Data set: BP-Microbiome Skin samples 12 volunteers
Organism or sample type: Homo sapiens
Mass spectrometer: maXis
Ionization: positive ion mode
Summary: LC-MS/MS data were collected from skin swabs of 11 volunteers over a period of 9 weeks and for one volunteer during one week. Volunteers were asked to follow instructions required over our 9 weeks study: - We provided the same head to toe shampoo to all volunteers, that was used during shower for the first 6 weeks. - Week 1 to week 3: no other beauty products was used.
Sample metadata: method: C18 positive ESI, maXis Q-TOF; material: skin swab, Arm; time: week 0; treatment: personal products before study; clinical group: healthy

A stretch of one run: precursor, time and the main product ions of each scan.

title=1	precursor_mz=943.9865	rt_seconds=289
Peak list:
943.9821;999, 123.0449;536, 404.2486;536, 203.1851;528, 159.0463;512,
423.3739;512, 662.6543;503, 765.9694;495, 864.2163;479, 368.8853;447

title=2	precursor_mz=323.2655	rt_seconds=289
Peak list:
167.0699;999, 253.0606;883, 146.0267;868, 116.1110;854, 321.1863;825,
305.1908;811, 307.2433;796, 299.1504;781, 132.0852;767, 207.0886;767

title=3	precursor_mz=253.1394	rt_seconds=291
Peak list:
132.1058;999, 147.0808;879, 93.0687;799, 249.1041;786, 172.0956;706,
211.0148;679, 159.1165;666, 213.0063;666, 211.9283;559, 217.1579;506

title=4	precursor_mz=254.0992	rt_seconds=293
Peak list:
254.1013;999, 172.0969;639, 135.1207;550, 171.8966;476, 82.9445;435,
173.0975;387, 219.2194;353, 176.0367;326, 225.1278;320, 194.0911;306

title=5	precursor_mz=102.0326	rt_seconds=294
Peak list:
88.0224;999, 100.0056;643, 97.0283;525, 100.0314;525, 93.0535;127

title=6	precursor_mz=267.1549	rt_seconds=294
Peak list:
101.0608;999, 125.0309;999, 230.9183;932, 186.1094;849, 137.0920;716,
188.9685;683, 249.1796;666, 198.1082;650, 172.0921;633, 226.2447;300

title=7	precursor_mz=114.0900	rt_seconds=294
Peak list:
114.0920;999, 103.0139;143, 94.0456;132, 102.0196;116, 83.0043;107,
88.9930;91, 91.9979;50

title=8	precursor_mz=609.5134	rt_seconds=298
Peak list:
294.2415;999, 298.6796;441, 133.0851;433, 493.1598;419, 265.1655;411,
213.0935;404, 465.0833;404, 294.1277;397, 282.1289;389, 195.1199;382

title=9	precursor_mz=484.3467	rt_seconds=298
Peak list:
101.0591;999, 294.2334;759, 463.2330;553, 449.3475;537, 338.2593;503,
245.0670;495, 318.2043;495, 197.1160;487, 439.2908;462, 228.0964;454

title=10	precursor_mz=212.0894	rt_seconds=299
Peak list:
130.0862;999, 212.0899;726, 193.1616;350, 180.0553;336, 188.0513;287,
130.9954;242, 179.0297;242, 133.0879;237, 155.1024;237, 169.9911;224

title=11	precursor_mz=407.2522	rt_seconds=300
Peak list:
407.2524;999, 405.2605;656, 389.2353;502, 293.2691;420, 121.0355;390,
322.8131;355, 296.2145;337, 265.1298;325, 274.2213;325, 224.0552;313

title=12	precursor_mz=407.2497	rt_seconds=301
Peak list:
407.2491;999, 390.2405;507, 137.0944;396, 332.2427;372, 349.1274;290,
233.1744;285, 217.1171;280, 336.1749;270, 318.8785;265, 398.0297;251

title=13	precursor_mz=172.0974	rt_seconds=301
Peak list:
90.9010;999, 114.0913;585, 140.9501;495, 87.0478;441, 131.0547;387,
148.9747;351, 90.0162;243

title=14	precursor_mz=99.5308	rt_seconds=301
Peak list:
88.0241;999, 97.0281;822, 96.0126;424, 91.9388;398

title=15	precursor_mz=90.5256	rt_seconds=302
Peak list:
88.0224;999

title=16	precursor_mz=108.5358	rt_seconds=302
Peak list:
98.5112;999, 98.0117;438, 97.5226;386, 87.0032;350

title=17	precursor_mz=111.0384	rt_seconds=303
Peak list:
97.0272;999, 99.0126;550, 87.0033;521, 106.0380;492, 79.0190;485,
95.0643;442, 88.0203;434, 111.0417;384, 97.0947;355

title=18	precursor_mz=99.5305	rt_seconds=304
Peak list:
79.0127;999, 90.4051;973

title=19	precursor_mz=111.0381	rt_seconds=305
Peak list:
96.0100;999, 88.0198;907, 87.0024;587, 100.0354;587, 99.0175;534,
97.0262;397, 98.8894;168, 100.0076;99, 96.0574;92, 106.9283;84

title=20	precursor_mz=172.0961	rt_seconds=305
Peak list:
169.0621;999, 87.0459;837, 114.0955;674, 172.0972;674, 160.0583;649,
107.9483;637, 130.9653;549, 162.0286;500, 81.0669;425, 153.9533;325

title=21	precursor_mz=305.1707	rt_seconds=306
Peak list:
305.1717;999, 210.0947;106, 285.2730;101, 90.9768;91, 171.0166;89,
302.2080;87, 191.1389;85, 261.1954;82, 280.9647;81, 264.2274;80

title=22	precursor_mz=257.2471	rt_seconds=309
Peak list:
83.0823;999, 135.1208;878, 206.1545;833, 193.0983;772, 198.8617;772,
257.2507;772, 153.1258;757, 241.1803;757, 173.1527;742, 123.1134;681

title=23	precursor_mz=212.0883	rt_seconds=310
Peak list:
212.0852;999, 130.0819;718, 200.1057;514, 153.0177;359, 183.1525;345,
172.9802;331, 175.1518;324, 192.9631;317, 170.9884;295, 193.0045;289

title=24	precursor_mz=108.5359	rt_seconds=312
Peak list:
98.0157;999, 93.0555;688, 86.0676;442, 99.0933;262, 86.0363;197,
82.0760;180, 80.0588;98

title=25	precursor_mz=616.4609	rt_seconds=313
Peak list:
616.4562;999, 309.2401;634, 157.1195;577, 324.1471;577, 330.2530;569,
291.2101;552, 612.9613;503, 307.2019;495, 598.5426;487, 117.0913;479

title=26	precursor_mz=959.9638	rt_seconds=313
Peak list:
959.9643;999, 289.1444;484, 602.0836;465, 177.0829;420, 467.8832;401,
671.2392;401, 268.1621;395, 428.2616;395, 173.1134;363, 353.2816;350

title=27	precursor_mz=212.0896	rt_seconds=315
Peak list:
212.0898;999, 157.0870;617, 179.1257;521, 97.9901;469, 165.1971;460,
118.0924;434, 103.9523;426, 153.9978;408, 130.0831;400, 169.9889;391

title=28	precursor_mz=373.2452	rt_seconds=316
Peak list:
254.2469;999, 255.2482;140, 313.2137;139, 373.2497;76, 146.0773;67,
353.9580;62, 201.1462;55, 250.0057;55, 267.1244;52, 149.0572;47

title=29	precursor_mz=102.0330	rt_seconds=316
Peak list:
79.0191;999, 88.0223;426, 84.9599;420, 97.0302;346

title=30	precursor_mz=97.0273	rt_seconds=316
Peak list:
86.5052;999

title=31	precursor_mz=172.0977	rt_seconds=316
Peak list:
155.1049;999, 148.9941;935, 148.9760;822, 97.0772;661, 130.9636;661

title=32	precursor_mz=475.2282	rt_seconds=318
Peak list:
249.1099;999, 250.1094;326, 167.0700;292, 250.1314;261, 245.1689;251,
140.0499;233, 311.2182;216, 157.0869;213, 401.0536;213, 431.2078;209

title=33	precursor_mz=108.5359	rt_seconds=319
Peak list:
87.0089;999, 96.0087;815, 97.0282;793, 98.0157;640, 86.9366;554,
90.9447;391

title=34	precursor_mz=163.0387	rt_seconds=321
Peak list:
163.0371;999, 119.0492;246, 121.1034;202, 143.9921;127

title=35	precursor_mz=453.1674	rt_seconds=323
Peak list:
453.1669;999, 159.1036;373, 267.1079;333, 95.0604;308, 140.0686;298,
170.0146;288, 408.3260;288, 267.1761;283, 281.0979;278, 437.3261;278

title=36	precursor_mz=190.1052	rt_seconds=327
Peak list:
190.1078;999, 130.0862;913, 156.0522;560, 173.1185;542, 87.0395;439,
149.0815;405, 105.9603;370, 167.9448;344, 154.9441;267, 145.1034;224

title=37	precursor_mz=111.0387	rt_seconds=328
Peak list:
86.9996;999, 88.0246;985, 99.0141;864, 88.0019;810, 100.0294;162

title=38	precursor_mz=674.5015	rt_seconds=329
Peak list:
674.4985;999, 125.1021;366, 456.7694;310, 175.1315;297, 131.0683;288,
325.1318;288, 390.1330;284, 433.2228;284, 661.0488;275, 117.0878;262

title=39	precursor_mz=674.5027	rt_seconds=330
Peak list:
674.5102;999, 117.0890;610, 350.2612;557, 516.7674;480, 236.9598;442,
168.1020;435, 364.2458;427, 657.4753;420, 343.2390;412, 355.7817;412

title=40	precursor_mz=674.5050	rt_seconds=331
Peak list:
674.5085;999, 117.0912;381, 672.4623;381, 662.8903;293, 175.1358;269,
379.1969;245, 657.4816;241, 429.6859;237, 249.1013;233, 308.7787;229

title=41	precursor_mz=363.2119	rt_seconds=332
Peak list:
363.2143;999, 254.1689;440, 314.1852;415, 333.6973;389, 331.2253;369,
217.1640;359, 125.0398;328, 136.1185;328, 359.8506;328, 199.0523;318

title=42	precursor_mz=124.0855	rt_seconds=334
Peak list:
124.0855;999, 90.0162;302, 88.9556;257, 105.9297;158, 86.1027;74

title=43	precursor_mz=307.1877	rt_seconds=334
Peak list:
307.1887;999, 81.0759;385, 109.1040;375, 114.0638;351, 189.0397;307,
216.0727;302, 121.0137;283, 291.1931;278, 195.0230;263, 158.9237;253

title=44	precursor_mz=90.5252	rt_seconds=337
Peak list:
88.0187;999

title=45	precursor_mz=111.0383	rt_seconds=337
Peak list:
88.0214;999, 79.0217;774, 102.0354;658, 98.0079;624, 104.0375;616,
97.0279;608, 100.0097;591, 88.0038;541, 99.0121;541, 109.0335;516

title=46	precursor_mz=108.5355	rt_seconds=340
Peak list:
97.0282;999, 98.0204;870, 93.0516;611, 87.0046;329, 99.1130;223

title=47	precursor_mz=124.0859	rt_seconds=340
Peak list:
124.0843;999, 102.0316;438, 100.0355;337, 106.0770;337, 100.0036;326,
88.9556;305, 105.9358;289

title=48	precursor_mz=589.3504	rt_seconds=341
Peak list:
289.1431;999, 290.1422;223, 120.9545;189, 321.1153;189, 306.1862;184,
341.1270;178, 172.9464;169, 289.1895;169, 190.9551;165, 269.9194;158

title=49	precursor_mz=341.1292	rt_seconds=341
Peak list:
341.1259;999, 190.9533;427, 323.1152;281, 172.9407;260, 339.2481;260,
280.2244;196, 216.0638;167, 241.1677;148, 261.2277;148, 154.9285;146

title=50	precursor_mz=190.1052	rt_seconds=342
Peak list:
130.0898;999, 88.0746;876, 173.1551;835, 149.9517;794, 130.0837;739,
125.0932;712, 87.0422;643, 151.0199;616, 173.0767;561, 131.0842;534

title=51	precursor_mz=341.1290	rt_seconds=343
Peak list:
341.1259;999, 240.2332;815, 95.0876;476, 124.9020;440, 155.0728;399,
154.9288;392, 321.1830;387, 280.2219;375, 289.1407;375, 172.9431;339

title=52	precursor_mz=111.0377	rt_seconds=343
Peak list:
99.0121;999, 79.0163;948, 97.0282;911, 91.0300;809, 102.0356;784,
82.0183;658, 100.0334;658, 105.8642;278

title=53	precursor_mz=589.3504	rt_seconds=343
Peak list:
289.1438;999, 306.1655;227, 330.1660;221, 290.1450;214, 190.9522;193,
420.2439;165, 438.1054;165, 327.0956;161, 191.1445;150, 308.2408;150

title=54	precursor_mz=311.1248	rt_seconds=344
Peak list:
311.1247;999, 142.9348;293, 155.1421;231, 164.0899;202, 183.1683;202,
160.9525;192, 197.2361;163, 121.1033;140, 277.2141;140, 253.1430;120

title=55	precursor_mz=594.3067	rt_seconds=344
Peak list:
311.1265;999, 312.1277;191, 591.3303;168, 579.5283;161, 292.8813;156,
291.1420;140, 119.0816;138, 505.3393;138, 264.0563;135, 556.8644;135

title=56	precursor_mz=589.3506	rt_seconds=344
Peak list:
289.1463;999, 120.9590;169, 228.1325;169, 113.8727;161, 323.1354;161,
547.3123;161, 274.8736;156, 291.1369;153, 333.2036;151, 335.1379;151

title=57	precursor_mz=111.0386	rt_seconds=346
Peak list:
97.0289;999, 99.0128;845, 102.0331;649, 79.0216;598, 88.0224;546,
111.0353;538, 101.0321;213, 79.0852;111, 101.9553;94

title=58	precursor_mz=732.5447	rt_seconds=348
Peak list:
732.5457;999, 117.0899;265, 369.2066;227, 175.1342;215, 701.4389;185,
675.3659;179, 133.0903;176, 248.1423;173, 722.4541;164, 212.0908;161

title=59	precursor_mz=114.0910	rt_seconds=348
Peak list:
114.0904;999, 103.5271;116

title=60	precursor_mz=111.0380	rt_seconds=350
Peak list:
88.0231;999, 97.0254;692, 79.0190;580, 102.0316;521, 96.0068;512,
87.0033;495, 90.0049;487, 93.9975;435

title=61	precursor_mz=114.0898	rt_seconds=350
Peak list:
114.0900;999, 91.0015;364, 101.5222;236, 101.7447;219, 98.1456;167,
75.5250;133

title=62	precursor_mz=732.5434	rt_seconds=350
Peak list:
732.5413;999, 715.5126;281, 175.1373;218, 153.0519;205, 726.6221;205,
117.0904;187, 318.0484;187, 479.2866;174, 356.1419;171, 175.0859;168

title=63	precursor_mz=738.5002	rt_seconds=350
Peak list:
738.5071;999, 734.8979;408, 627.3819;326, 348.8787;316, 295.1311;290,
311.1201;285, 438.1002;285, 622.2042;260, 646.0165;255, 736.3375;255

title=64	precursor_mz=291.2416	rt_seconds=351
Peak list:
291.2394;999, 93.0707;299, 168.9820;290, 187.1501;286, 101.0600;278,
141.0990;269, 95.0895;265, 223.2020;265, 152.0966;239, 219.1752;230

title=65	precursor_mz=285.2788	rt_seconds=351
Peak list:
195.1671;999, 229.1063;659, 125.0998;649, 166.1231;570, 151.1542;530,
265.9073;520, 85.9864;430, 231.2114;420, 255.2157;390, 269.2469;330

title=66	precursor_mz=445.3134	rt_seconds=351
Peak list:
445.3129;999, 332.9241;290, 375.0620;290, 443.2856;276, 254.0895;272,
255.9276;272, 369.0954;267, 280.0492;253, 350.1644;244, 275.8929;230

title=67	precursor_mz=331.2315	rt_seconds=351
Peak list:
271.2039;999, 102.0938;259, 201.0767;248, 119.0903;241, 165.1611;237,
81.0687;226, 272.2076;226, 329.2057;215, 162.0109;211, 303.6855;211

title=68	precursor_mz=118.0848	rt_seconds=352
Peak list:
118.0875;999, 101.0580;293, 113.9639;281, 104.0312;250

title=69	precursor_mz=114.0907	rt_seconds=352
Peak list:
114.0904;999, 102.5100;175

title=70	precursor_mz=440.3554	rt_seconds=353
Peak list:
133.0869;999, 423.3326;956, 231.1902;632, 381.0881;555, 117.0874;546,
348.2030;529, 339.8075;512, 422.0959;512, 251.0281;478, 255.0537;478

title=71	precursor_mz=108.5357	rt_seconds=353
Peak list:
96.0106;999, 97.0262;669, 98.0215;330

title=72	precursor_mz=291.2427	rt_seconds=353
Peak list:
291.2437;999, 107.0834;489, 175.1448;484, 149.1306;480, 140.0662;441,
231.2138;423, 184.0733;323, 167.1392;310, 96.0865;262, 109.1003;257

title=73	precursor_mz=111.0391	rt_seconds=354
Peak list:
97.0266;999, 87.0032;946, 91.0318;946, 88.0242;880, 96.0125;855,
79.0162;644, 87.8843;605, 98.0057;394, 103.9156;315, 97.0105;223

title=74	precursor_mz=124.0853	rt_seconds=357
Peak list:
124.0858;999, 100.0335;352, 91.0300;184, 79.0146;175, 97.1027;151,
83.0224;149, 82.0264;125

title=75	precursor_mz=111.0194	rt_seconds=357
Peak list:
97.0256;999, 79.0216;768, 90.0087;740, 88.0224;611, 98.0118;546,
99.0102;500, 100.0096;481, 81.9374;444, 100.0295;194, 97.1164;148

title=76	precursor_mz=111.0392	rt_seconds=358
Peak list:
96.0049;999, 99.0138;826, 97.0243;740, 87.0033;715, 108.0125;419

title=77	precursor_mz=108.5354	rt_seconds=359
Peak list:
85.0507;999, 106.0361;871, 87.0015;794

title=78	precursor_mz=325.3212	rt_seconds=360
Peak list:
325.3213;999, 170.0330;355, 303.2841;345, 306.2688;308, 123.1178;299,
142.9385;261, 201.0910;261, 302.9899;261, 215.1736;243, 249.2583;243

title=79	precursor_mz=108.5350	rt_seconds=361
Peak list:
97.0246;999, 87.0022;871, 99.8923;514, 84.0690;86

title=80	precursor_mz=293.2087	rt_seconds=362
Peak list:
293.2128;999, 151.0760;577, 217.1228;525, 208.0625;456, 99.0774;431,
173.1577;431, 253.1429;413, 270.1284;405, 232.1191;396, 151.1102;388

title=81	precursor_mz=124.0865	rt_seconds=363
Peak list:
124.0849;999, 113.0321;496, 81.0687;385, 100.8983;212

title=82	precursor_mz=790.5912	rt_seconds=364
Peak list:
790.5913;999, 117.0894;572, 131.9643;400, 254.0992;344, 587.1917;344,
175.1295;333, 457.1819;328, 701.9494;316, 370.8087;311, 347.1320;300

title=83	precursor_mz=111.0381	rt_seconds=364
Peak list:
88.0224;999, 79.0176;840, 97.0281;672, 100.0137;672, 87.0033;575,
109.0313;557, 99.0121;513, 99.9540;407, 93.0420;283, 84.9664;230

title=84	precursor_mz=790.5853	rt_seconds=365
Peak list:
790.5878;999, 175.1313;417, 771.2335;345, 117.0888;319, 115.0724;314,
131.0706;309, 151.1079;304, 325.1428;304, 788.4796;299, 166.0976;293

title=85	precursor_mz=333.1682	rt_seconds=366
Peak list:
253.2132;999, 254.2177;260, 331.2007;145, 298.2402;129, 240.8962;109,
271.0802;97, 159.0114;92, 243.1601;89, 258.1109;89, 252.2109;85

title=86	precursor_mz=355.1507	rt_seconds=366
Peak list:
355.1519;999, 296.2875;292, 111.1212;198, 197.8621;195, 97.0654;186,
353.3488;186, 134.0898;183, 313.1889;180, 238.2101;171, 179.1017;168

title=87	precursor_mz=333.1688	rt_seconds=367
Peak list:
253.2146;999, 254.2142;397, 91.0547;144, 188.0324;132, 133.0834;122,
315.1763;116, 331.2978;116, 95.0179;111, 108.0435;99, 331.1844;99

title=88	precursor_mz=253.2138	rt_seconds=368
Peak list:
172.0960;999, 253.2103;666, 87.0434;551, 237.2294;551, 101.0761;461,
235.2082;435, 151.1470;423, 105.0680;378, 93.0670;371, 125.0977;346

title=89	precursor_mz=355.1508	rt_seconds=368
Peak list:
355.1494;999, 256.2205;410, 151.0932;330, 313.1707;315, 229.1245;310,
229.1005;305, 227.1818;300, 172.0739;295, 175.1517;290, 296.2866;290

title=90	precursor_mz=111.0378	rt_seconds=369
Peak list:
97.0276;999, 100.0356;563, 99.0140;506, 105.0129;485, 97.0066;464,
79.0163;436, 109.1205;387, 88.0234;366, 90.0048;366, 101.0080;359

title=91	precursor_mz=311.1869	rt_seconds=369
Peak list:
85.0971;999, 101.0560;758, 283.2085;663, 161.0129;620, 99.1154;542,
177.1065;482, 309.1419;474, 293.2064;456, 137.0966;448, 113.1346;439

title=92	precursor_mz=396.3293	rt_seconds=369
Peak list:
379.3076;999, 296.2974;480, 128.9534;288, 215.1501;272, 393.7971;250,
362.9115;242, 380.3091;242, 357.1328;220, 336.9844;212, 165.9413;204

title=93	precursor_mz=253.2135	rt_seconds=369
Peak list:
172.0945;999, 87.0478;299, 163.1490;282, 253.2097;254, 97.0301;242,
219.2135;242, 158.0376;225, 237.1404;225, 152.1187;221, 125.0943;209

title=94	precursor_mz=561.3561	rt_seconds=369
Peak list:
561.3577;999, 355.1670;311, 558.4261;236, 215.1778;214, 171.0947;205,
341.1612;191, 286.2442;189, 297.1938;189, 137.0268;178, 482.7961;178

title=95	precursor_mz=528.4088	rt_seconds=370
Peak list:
512.3796;999, 528.4034;637, 423.1750;629, 511.3766;603, 365.1336;542,
365.2215;525, 245.1915;517, 335.2860;517, 80.9434;508, 450.3383;508

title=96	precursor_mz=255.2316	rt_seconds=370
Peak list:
172.0944;999, 255.2282;999, 115.0744;964, 237.2234;947, 167.1429;825,
97.0634;817, 219.2093;704, 147.8219;678, 156.1514;634, 239.1836;634

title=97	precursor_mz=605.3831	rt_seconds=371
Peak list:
605.3867;999, 603.4050;505, 603.3611;187, 596.8942;171, 159.0940;165,
214.1918;162, 173.1106;135, 493.5836;135, 305.2117;130, 319.1979;123

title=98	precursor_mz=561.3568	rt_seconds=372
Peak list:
561.3575;999, 254.0992;277, 240.1440;181, 545.1382;181, 345.1940;173,
419.2666;170, 287.2072;165, 249.0041;159, 420.2454;159, 453.7665;156

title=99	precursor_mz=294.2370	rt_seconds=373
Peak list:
294.2391;999, 121.1034;241, 159.1142;241, 188.8702;234, 109.0604;217,
119.0861;200, 165.1255;200, 271.0606;197, 149.0889;184, 233.0592;184

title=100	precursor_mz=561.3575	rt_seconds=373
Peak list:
561.3594;999, 294.2466;593, 291.1942;293, 559.3142;290, 507.3525;232,
337.1562;211, 345.2081;211, 519.3152;205, 358.1670;202, 181.0892;192

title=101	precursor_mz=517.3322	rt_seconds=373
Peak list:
517.3314;999, 272.9557;212, 419.9264;212, 328.2689;204, 376.2568;204,
515.3754;204, 249.1117;201, 225.1160;185, 514.5242;178, 403.1945;174

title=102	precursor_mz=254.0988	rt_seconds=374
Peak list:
254.0977;999, 172.0952;886, 87.0460;774, 121.1034;526, 237.1130;511,
194.0735;496, 163.0349;451, 248.0169;451, 142.0971;443, 81.0723;421

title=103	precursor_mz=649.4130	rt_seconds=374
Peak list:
649.4130;999, 357.2421;152, 449.2468;142, 517.2288;142, 647.3564;138,
407.6977;135, 178.9926;131, 336.1714;131, 382.1603;126, 379.1854;122

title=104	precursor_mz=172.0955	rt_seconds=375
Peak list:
130.9657;999, 125.9654;571, 156.1069;571, 127.8498;386, 172.0922;378,
148.9776;369

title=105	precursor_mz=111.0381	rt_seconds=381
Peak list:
79.0197;999, 101.0119;984, 105.0128;940, 99.0120;925, 98.9586;823,
97.0300;793, 91.0204;779, 97.0091;764, 111.0414;632

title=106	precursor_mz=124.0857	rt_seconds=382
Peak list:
124.0854;999, 100.0315;234

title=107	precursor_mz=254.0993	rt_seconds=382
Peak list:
254.0978;999, 172.0936;525, 153.1305;287, 87.0403;269, 243.1226;265,
143.1130;256, 161.1289;235, 173.0938;213, 237.1648;204, 135.1136;195

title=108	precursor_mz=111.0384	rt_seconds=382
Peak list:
97.0281;999, 89.0024;808, 88.0205;543, 99.0100;543, 100.0095;338

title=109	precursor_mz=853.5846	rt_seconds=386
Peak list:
853.5792;999, 437.1913;429, 421.2209;395, 455.1996;356, 487.2297;344,
357.2267;320, 439.1823;287, 313.1982;281, 341.2609;269, 342.2672;269

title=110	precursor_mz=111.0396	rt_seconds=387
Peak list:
98.0097;999, 97.0281;876, 87.0014;801, 88.0335;691, 100.0055;345,
97.0418;148

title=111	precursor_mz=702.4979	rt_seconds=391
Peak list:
227.2000;999, 702.5001;582, 177.1171;302, 228.2029;286, 369.1583;218,
146.0868;188, 289.1948;188, 113.1166;177, 139.0331;177, 383.1969;150

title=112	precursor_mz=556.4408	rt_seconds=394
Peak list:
539.4102;999, 473.3429;981, 173.1544;976, 556.4344;816, 227.1981;810,
474.3438;745, 177.1093;567, 497.3420;485, 249.2112;420, 369.7032;420

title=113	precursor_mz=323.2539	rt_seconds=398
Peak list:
125.0954;999, 283.2627;985, 247.2466;826, 261.1506;826, 265.2463;811,
207.1775;782, 115.0723;724, 153.1232;710, 305.2451;681, 85.1002;666

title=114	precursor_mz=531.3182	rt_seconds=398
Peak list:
133.0830;999, 451.3623;883, 117.0952;541, 283.2253;520, 177.1104;513,
529.3391;513, 374.1849;493, 127.1090;486, 194.0829;465, 507.5135;431

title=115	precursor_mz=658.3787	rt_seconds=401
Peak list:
561.3954;999, 562.3969;230, 133.0864;67, 563.4109;66, 533.3438;63,
277.0964;55, 444.5107;44, 124.0748;41, 577.3781;41, 99.0418;38

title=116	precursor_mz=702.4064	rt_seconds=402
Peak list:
605.4237;999, 606.4263;257, 607.4199;95, 587.4153;57, 133.0845;51,
375.2467;47, 221.1376;41, 621.3951;38, 606.4996;36, 117.0535;33

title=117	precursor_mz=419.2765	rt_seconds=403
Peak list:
419.2770;999, 344.1939;63, 329.1881;51, 359.2440;50, 385.1822;46,
369.2487;45, 294.1383;45, 380.2819;44, 289.1714;43, 217.0557;42

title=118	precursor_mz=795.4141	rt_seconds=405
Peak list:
795.4152;999, 694.4770;201, 239.0854;171, 715.5175;151, 693.4724;141,
675.4606;125, 311.2587;85, 745.8190;83, 791.5905;83, 547.3358;81
